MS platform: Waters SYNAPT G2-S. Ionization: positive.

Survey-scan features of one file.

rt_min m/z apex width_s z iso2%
21.34 759.217 7.1e2 9 - -
21.34 832.238 5.8e2 11 - -
21.38 487.506 4.2e2 23 - -
21.48 834.237 4.7e2 21 - -
21.56 515.536 7.4e2 37 - -
21.68 799.242 5.2e2 7 - -
21.68 257.966 5.0e2 19 - -
21.70 751.235 6.8e2 10 - -
21.88 685.204 8.1e2 24 - -
21.92 833.239 4.4e2 27 - -
21.95 711.208 4.2e2 7 1 -
22.00 799.246 5.4e2 28 - -
22.02 414.952 6.0e2 21 - -
22.04 685.200 7.4e2 120 - -
22.08 799.247 5.2e2 26 - -
22.15 684.204 1.1e3 16 - -
22.22 125.025 4.1e2 5 - -
22.33 686.201 5.6e2 62 - -
22.33 104.992 4.1e2 41 - -
22.35 257.968 5.1e2 9 - -
22.40 710.205 7.1e2 53 - -
22.54 759.221 7.5e2 93 - -
22.54 685.201 7.3e2 36 - -
22.56 262.981 5.0e2 11 - -
22.56 834.238 4.9e2 39 - -
22.67 833.243 6.3e2 13 - -
22.70 268.298 5.6e2 11 - -
22.89 102.968 4.4e2 26 - -
23.02 760.227 5.0e2 14 - -
23.09 710.201 6.8e2 31 1 -
23.11 414.952 4.7e2 20 - -
23.19 262.981 5.2e2 39 - -
23.19 550.627 4.6e2 15 - -
23.19 752.231 4.2e2 4 - -
23.21 758.219 1.1e3 160 - -
23.21 111.091 4.7e2 7 - -
23.21 487.504 4.3e2 21 1 -
23.26 102.968 4.5e2 14 - -
23.26 268.299 4.5e2 9 - -
23.31 751.229 7.9e2 35 - -
